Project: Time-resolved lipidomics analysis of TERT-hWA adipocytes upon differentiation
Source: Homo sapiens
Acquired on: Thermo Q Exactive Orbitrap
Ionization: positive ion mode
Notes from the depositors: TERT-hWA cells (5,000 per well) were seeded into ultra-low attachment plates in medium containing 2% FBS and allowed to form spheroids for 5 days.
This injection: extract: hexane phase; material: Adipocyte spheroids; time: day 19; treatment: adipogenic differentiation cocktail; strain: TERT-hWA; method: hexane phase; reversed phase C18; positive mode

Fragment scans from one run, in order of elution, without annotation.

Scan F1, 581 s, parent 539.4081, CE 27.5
# m/z,intensity
59.9327,3
59.9340,4
70.9477,3
91.0580,11
97.0060,8
149.0453,6
167.0557,16
169.0527,7
209.1030,6
211.0974,3
239.0955,5
299.0624,19
300.0622,24
301.0583,20
302.0596,20
347.9759,5
361.0280,5
371.2192,3
418.0355,9
437.1953,4
489.9515,3
539.4075,100

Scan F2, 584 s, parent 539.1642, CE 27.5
# m/z,intensity
59.9341,46
76.8895,21
80.9485,48
82.9456,25
90.9774,27
91.0579,28
97.0064,49
97.0091,20
104.1117,19
151.1642,25
167.0558,59
168.0560,28
169.0527,35
198.9565,26
216.9229,91
218.9200,43
272.1689,19
299.0628,58
300.0618,100
301.0596,77
302.0591,41
346.9761,22
357.2040,55
363.1796,21
417.0365,26

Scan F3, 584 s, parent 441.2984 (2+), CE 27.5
# m/z,intensity
66.4132,5
66.4155,24
66.4170,6
66.4184,3
73.0652,3
77.2298,3
90.9774,15
97.0084,8
102.0920,15
123.1172,5
124.8427,3
129.0551,4
136.7186,3
158.9642,9
165.9879,3
182.6752,3
202.6056,3
202.8936,3
213.5386,3
216.1236,11
220.9353,3
222.2908,3
264.9341,3
284.1863,4
291.0970,3
297.6664,3
315.1568,9
334.7288,9
342.8185,3
406.4430,3
441.2982,100
499.3405,3
513.8359,4
699.4107,4
757.6004,3
880.6826,4

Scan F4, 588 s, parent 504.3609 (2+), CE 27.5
# m/z,intensity
70.4366,9
73.2473,8
79.3922,9
80.9484,13
81.9692,8
85.7217,9
87.8610,8
96.9223,21
97.0065,32
120.5896,8
133.0862,12
134.3898,10
142.1999,8
164.9211,27
167.9398,9
174.9387,17
179.0647,9
196.4244,10
232.8973,13
232.9080,100
273.7526,10
282.7465,9
300.8955,70
347.1772,77
368.8841,12
394.0418,9
403.2408,44
407.2352,20
459.3028,12
463.2986,22
605.6014,10
627.2916,11
661.2024,12
908.9270,10
917.2825,11
991.1628,11

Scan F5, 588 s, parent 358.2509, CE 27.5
# m/z,intensity
63.0505,13
69.0859,12
75.9296,12
77.9330,13
81.0729,11
83.0700,14
90.9775,15
91.0549,100
96.9226,33
97.0061,26
97.0089,16
149.0235,65
164.9210,100
175.9408,13
177.0313,14
215.0835,92
222.8795,72
271.1469,15
275.1408,23
339.3655,15

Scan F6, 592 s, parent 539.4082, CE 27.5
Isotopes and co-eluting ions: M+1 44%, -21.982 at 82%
# m/z,intensity
59.9329,3
59.9342,4
73.0475,3
78.1083,2
80.0869,2
80.9487,3
97.0067,12
167.0558,4
223.0642,4
247.0280,3
299.0621,4
300.0626,9
301.0593,4
302.0615,6
359.9328,3
418.0364,4
539.4081,100

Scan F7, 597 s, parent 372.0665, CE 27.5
# m/z,intensity
53.0440,26
57.0708,28
60.0816,46
77.0072,25
82.9455,82
90.9773,73
97.0080,76
98.9846,95
101.0602,86
102.0634,34
103.8532,30
104.1416,32
107.9307,28
107.9673,49
120.0033,31
129.0550,65
147.0654,100
174.9925,72
235.0499,32
251.0003,31
327.0784,98
336.3258,37

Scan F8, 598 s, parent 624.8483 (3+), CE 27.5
# m/z,intensity
158.9643,18
183.1550,2
187.0295,2
188.1438,2
198.9573,6
216.9230,81
226.5472,2
226.9518,100
284.9106,6
326.1802,2
335.0119,3
347.8201,2
348.4148,2
352.8981,23
362.9266,5
420.8852,6
693.6840,3
1301.9456,3
1331.8092,3
1503.3257,3

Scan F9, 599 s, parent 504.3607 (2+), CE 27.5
# m/z,intensity
73.3841,12
77.6536,12
89.0604,16
96.9224,34
97.0058,25
97.0090,24
109.3151,13
134.7096,12
138.3976,12
164.9209,25
228.9251,10
232.8976,23
232.9082,100
237.3017,13
265.8118,11
294.3962,14
300.0637,12
300.8960,86
307.0703,14
347.1776,87
367.7847,11
403.2395,44
407.2357,26
459.3018,23
560.4339,12
580.0379,12
720.1434,13
733.7516,12

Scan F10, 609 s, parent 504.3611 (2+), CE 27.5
# m/z,intensity
70.2696,9
80.9487,10
83.2778,11
89.0603,16
96.9223,19
97.0060,15
97.0087,16
98.2016,11
98.5866,10
164.9207,15
219.2285,11
232.8970,27
232.9083,100
236.1735,11
242.9255,16
266.0039,10
274.0045,10
300.8959,85
347.1776,96
368.8844,13
388.3580,12
403.2394,50
407.2356,26
459.3044,11
463.2966,29
468.8748,10
477.2750,10
482.6291,11
504.3602,15
519.3591,13
524.4052,10
558.8448,11
602.9030,11
766.4597,11
1002.7670,13

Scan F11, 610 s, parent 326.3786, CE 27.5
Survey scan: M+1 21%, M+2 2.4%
# m/z,intensity
59.0500,3
66.0549,5
66.0569,3
80.9485,1
97.0063,2
97.0092,2
98.9847,67
116.9951,2
117.0914,2
159.0420,15
174.9925,13
235.0500,2
326.3786,100

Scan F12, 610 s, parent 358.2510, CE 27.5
# m/z,intensity
50.0769,9
62.0662,9
90.9774,12
91.0549,100
94.9576,9
96.9224,14
97.0068,29
149.0236,44
159.0205,12
164.9209,99
205.0865,13
209.0812,11
215.0833,67
222.8799,44
275.1413,18
283.1261,11
327.0791,17
